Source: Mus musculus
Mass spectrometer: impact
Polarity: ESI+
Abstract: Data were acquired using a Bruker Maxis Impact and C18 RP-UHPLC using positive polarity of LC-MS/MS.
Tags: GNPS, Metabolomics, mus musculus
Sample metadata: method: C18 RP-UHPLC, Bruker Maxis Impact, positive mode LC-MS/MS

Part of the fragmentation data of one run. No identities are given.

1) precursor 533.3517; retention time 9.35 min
top (> 50 %): [361.1935 / 495.3006]
high (15–50 %): [305.1287 / 362.1969 / 417.2549 / 473.3180 / 496.3039]
mid (4–15 %): [249.0684 / 306.1284 / 354.8127 / 379.8008 / 381.8028 / 418.2645 / 471.7957 / 530.4995 / 531.3990 / 531.4598 / 531.5030]

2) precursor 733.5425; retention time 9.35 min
top (> 50 %): [733.5439]
mid (4–15 %): [730.5208]
low (≤ 4 %): [731.4710]

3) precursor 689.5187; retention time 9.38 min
top (> 50 %): [689.5195]
mid (4–15 %): [688.5580 / 689.2149]

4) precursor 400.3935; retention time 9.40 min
top (> 50 %): [400.3936]
low (≤ 4 %): [117.9580 / 286.2545 / 393.9697 / 398.3244 / 398.3817]

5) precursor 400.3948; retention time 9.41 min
top (> 50 %): [400.3947]
low (≤ 4 %): [115.9637 / 133.9728 / 160.1114 / 258.2263 / 398.3769]

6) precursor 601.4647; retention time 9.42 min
top (> 50 %): [601.4654]
low (≤ 4 %): [463.3822 / 485.3542 / 598.4354 / 598.5147 / 599.4607]

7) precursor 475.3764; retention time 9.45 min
top (> 50 %): [475.3754]
mid (4–15 %): [472.4509 / 473.3475 / 473.4507]

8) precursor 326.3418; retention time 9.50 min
top (> 50 %): [326.3415]
mid (4–15 %): [88.0749 / 115.9623 / 148.9597 / 172.1682 / 233.8991 / 238.8738 / 243.8922 / 261.8930]

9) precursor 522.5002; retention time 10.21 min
top (> 50 %): [142.1583]
high (15–50 %): [143.1594]
mid (4–15 %): [185.1646 / 473.4376 / 520.4661]

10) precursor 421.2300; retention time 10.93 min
top (> 50 %): [421.2270]
high (15–50 %): [115.9630 / 200.2023 / 280.2628 / 321.1450 / 419.2760]

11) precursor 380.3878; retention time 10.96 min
top (> 50 %): [380.3876]
high (15–50 %): [238.2505]
mid (4–15 %): [117.9562 / 142.1593 / 174.9878 / 352.3949 / 362.3844 / 378.3697]

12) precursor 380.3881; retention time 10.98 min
top (> 50 %): [380.3887]
mid (4–15 %): [142.1564 / 226.2572 / 238.2530 / 352.3922 / 362.3785 / 363.3832 / 378.3687]
